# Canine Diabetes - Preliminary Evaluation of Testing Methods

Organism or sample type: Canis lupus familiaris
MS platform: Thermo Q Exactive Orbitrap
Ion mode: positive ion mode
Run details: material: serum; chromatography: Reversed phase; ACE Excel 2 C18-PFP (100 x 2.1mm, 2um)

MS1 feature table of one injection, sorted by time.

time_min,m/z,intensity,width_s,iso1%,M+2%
2.52,160.1030,2.8e5,4,-,-
2.52,234.0643,2.0e5,6,-,-
2.52,143.9585,1.8e5,294,-,-
2.52,87.0933,1.6e5,6,-,-
2.53,70.0126,9.5e5,3,-,-
2.54,110.0086,1.8e5,284,-,-
2.56,83.0603,7.9e5,11,-,-
2.56,126.9896,2.1e5,366,-,-
2.56,120.0555,8.4e4,82,-,-
2.57,188.0539,9.7e5,5,6,-
2.57,106.9919,2.6e5,190,-,-
2.57,116.9472,1.0e5,180,-,-
2.63,157.0969,2.3e5,5,-,-
2.63,130.0862,2.1e5,6,-,-
2.64,102.0548,1.3e5,253,-,-
2.64,184.1075,1.0e5,8,-,-
2.64,152.9468,9.8e4,49,-,-
2.65,110.0600,2.2e5,7,-,-
2.65,190.0164,8.4e4,5,-,-
2.68,142.9616,1.1e5,12,-,-
2.68,158.0923,1.0e5,6,-,-
2.71,203.0074,5.2e5,5,-,-
2.71,226.0833,3.9e5,5,7,-
2.71,181.0256,2.0e5,5,-,-
2.71,294.1539,1.9e5,6,13,-
2.71,198.0521,1.7e5,4,-,-
2.71,241.0580,1.1e5,5,-,-
2.76,144.1016,1.9e5,7,-,-
2.76,149.9402,1.1e5,202,-,-
2.81,113.0344,2.0e5,5,-,-
2.82,120.0767,1.3e5,132,-,-
2.84,186.0996,1.2e5,5,-,-
2.85,169.0604,1.2e5,6,-,-
2.85,190.1069,8.2e4,7,-,-
2.87,128.1068,8.1e4,10,-,-
2.88,142.9615,1.2e5,12,-,-
2.89,280.0896,6.0e5,5,12,-
2.89,121.0395,4.2e5,5,-,-
2.89,397.1685,1.7e5,4,-,-
2.89,537.1909,1.6e5,3,-,-
2.89,342.0600,9.0e4,5,-,-
2.89,111.0552,8.5e4,33,-,-
2.92,202.1069,1.0e5,9,-,-
2.96,114.0549,6.7e5,6,8,-
2.98,127.0388,2.2e5,207,-,-
2.98,130.5257,8.6e4,5,-,-
2.99,294.1539,4.2e5,6,14,-
2.99,129.0656,2.8e5,5,-,-
3.01,158.1537,2.4e5,6,11,-
3.02,124.5151,1.5e5,5,-,-
3.02,113.1072,1.0e5,8,-,-
3.02,136.0230,8.2e4,5,-,-
3.03,194.0841,6.3e5,6,8,5
3.03,133.5202,1.9e5,6,-,-
3.08,116.1069,6.2e5,7,8,-
3.08,188.1277,1.9e5,7,12,-
3.09,237.0864,1.3e5,5,-,-
3.12,142.9615,1.2e5,9,-,-
3.15,185.0917,3.9e5,6,10,-
3.15,156.0653,1.9e5,6,-,-
3.16,143.0813,2.1e5,6,-,-
3.20,153.0519,6.0e5,8,6,-
3.20,113.0596,5.5e5,11,4,-
3.20,131.0701,2.1e5,12,-,-
3.20,174.1233,1.2e5,6,-,-
3.25,211.1184,1.3e5,6,-,-
3.30,171.1488,3.3e5,11,10,-
3.32,186.9805,2.1e5,222,-,-
3.33,157.9736,2.1e5,203,-,-
3.34,194.0841,7.2e5,5,9,4
3.36,86.9927,1.1e5,142,-,-
3.38,123.0439,1.1e6,6,7,-
3.38,83.0604,7.5e5,7,6,-
3.38,171.0747,5.6e5,5,-,-
3.38,266.0328,5.0e5,6,11,-
3.38,142.0955,3.0e5,6,-,-
3.38,210.0829,2.4e5,4,-,-
3.38,220.0365,2.2e5,4,-,-
3.38,107.0487,2.1e5,6,-,-
3.38,363.1537,1.7e5,4,-,-
3.38,111.0391,1.6e5,10,-,-
3.38,282.0050,1.4e5,6,-,-
3.38,187.0973,1.2e5,6,-,-
3.38,82.0263,1.1e5,172,-,-
3.40,119.0490,4.5e5,6,6,-
3.40,147.0437,4.3e5,6,10,-
3.40,275.1092,2.6e5,5,-,-
3.40,97.0284,1.8e5,176,-,-
3.40,226.0450,1.1e5,6,-,-
3.40,100.9315,1.1e5,200,-,-
3.40,163.9400,8.3e4,188,-,-
3.41,190.0019,1.0e5,183,-,-
3.42,168.0628,1.6e5,7,-,-
3.44,142.9618,1.3e5,51,-,-
3.45,156.0418,1.8e5,198,-,-
3.45,146.1174,1.1e5,6,-,-
3.46,146.0809,3.3e5,8,6,-
3.46,187.0394,1.2e5,5,-,-
3.53,212.1025,1.2e5,6,-,-
3.55,234.0844,1.1e5,6,-,-
3.55,148.0965,1.0e5,6,-,-
3.58,181.0525,3.5e5,9,7,6
3.58,105.0032,2.6e5,138,6,-
3.58,151.0421,2.0e5,7,-,-
3.58,229.1177,1.5e5,5,-,-
3.59,175.0396,1.6e5,6,-,-
3.65,186.1120,1.2e5,7,-,-
3.68,282.1190,5.0e5,6,11,-
3.68,169.0467,1.8e5,6,-,-
3.69,147.0646,1.7e5,6,-,-
3.69,122.5282,1.2e5,6,-,-
3.69,164.0914,9.4e4,5,-,-
3.70,144.1017,8.2e4,6,-,-
3.80,144.0653,4.8e5,7,7,-
3.83,221.0915,6.0e5,6,11,-
3.83,203.0810,1.2e5,6,20,-
3.87,172.1189,1.0e5,6,-,-
3.93,237.0862,1.2e5,5,14,-
3.95,192.1590,2.0e5,8,9,-
3.96,134.9576,8.9e4,184,-,-
4.05,101.0596,4.5e5,10,7,-
4.05,235.1183,1.5e5,6,-,-
4.06,141.0519,4.9e5,6,7,-
4.06,148.0965,2.7e5,7,-,-
4.06,203.0222,1.3e5,6,11,-
4.06,176.0736,1.3e5,6,-,-
4.06,218.9944,9.8e4,6,-,-
4.07,139.0864,1.2e5,7,-,-
4.11,142.9618,1.2e5,26,-,-
4.12,187.9864,9.5e4,204,-,-
4.13,182.0808,9.7e4,9,-,-
4.15,129.0549,9.4e4,26,-,-
4.19,126.0660,4.8e5,7,5,-
4.19,242.1128,2.6e5,7,12,-
4.19,264.0948,1.3e5,6,-,-
4.20,262.0373,1.3e5,9,-,-
4.23,172.0964,1.4e5,8,-,-
4.23,139.0362,8.1e4,7,-,-
4.26,184.0965,9.2e4,8,-,-
4.28,164.9478,2.2e5,185,-,-
4.29,173.0781,7.0e5,7,7,-
4.29,155.0812,5.5e5,8,8,-
4.29,151.0962,2.9e5,6,6,-
4.29,168.1226,9.9e4,7,-,-
4.35,136.9530,1.1e6,271,-,-
4.36,134.9866,2.6e5,258,-,-
4.43,203.1386,2.0e5,8,-,-
4.43,200.0914,8.4e4,7,-,-
4.44,152.9971,2.4e5,187,-,-
4.44,90.9766,1.4e5,221,-,-
4.46,125.0024,2.8e5,186,-,-
4.47,142.9612,9.4e4,6,-,-
4.56,139.9820,6.9e5,310,-,-
4.60,157.0834,1.5e5,7,-,-
4.61,97.0076,1.9e5,186,-,-
4.67,142.9615,1.1e5,16,-,-
4.70,115.0390,2.8e5,9,-,-
4.70,163.9646,8.8e4,189,-,-
4.71,173.0431,5.0e5,7,7,-
4.71,151.0612,4.8e5,7,7,-
4.73,161.9689,1.9e5,196,-,-
4.78,130.9651,9.8e5,250,-,-
4.78,176.9802,1.3e5,191,-,-
4.78,163.0032,1.0e5,137,-,-
4.80,126.9980,4.4e5,254,-,-
4.80,226.1043,3.9e5,10,11,-
4.80,88.5248,1.4e5,194,-,-
4.80,86.9927,1.2e5,116,-,-
4.80,90.0197,9.5e4,193,-,-
4.81,146.9372,1.2e5,256,-,-
4.81,138.9912,9.6e4,172,-,-
4.83,166.9860,3.1e5,181,-,-
4.83,129.0547,1.1e5,41,-,-
4.83,132.9980,1.0e5,183,-,-
4.88,116.9661,5.4e5,256,-,-
4.91,153.9555,1.2e5,190,-,-
4.92,144.9609,1.5e5,184,-,-
4.93,153.0656,1.6e5,8,-,-
4.93,187.9638,1.0e5,192,-,-
4.93,164.9703,9.1e4,185,-,-
4.99,93.0153,9.2e4,147,-,-
5.02,145.1333,1.3e5,14,-,-
5.06,99.0032,3.7e5,257,-,-
5.08,105.0032,3.0e5,117,-,-
5.10,142.9619,1.1e5,25,-,-
5.13,200.9719,1.4e5,189,-,-
5.15,106.9631,8.7e4,197,-,-
5.18,185.0917,1.4e5,8,-,-
5.18,142.9614,8.8e4,3,-,-
5.25,142.9614,9.0e4,4,-,-
5.26,189.1228,8.6e4,8,-,-
5.28,83.0216,4.6e5,140,-,-
5.30,162.1121,2.1e5,8,9,-
5.30,142.9614,9.6e4,5,-,-
5.30,188.1278,8.9e4,9,-,-
5.39,159.0286,1.6e5,8,-,-
5.39,167.5438,1.3e5,8,-,-
5.39,142.9616,8.9e4,5,16,-
5.40,121.0719,2.0e5,199,-,-
5.44,192.1590,8.6e4,12,-,-
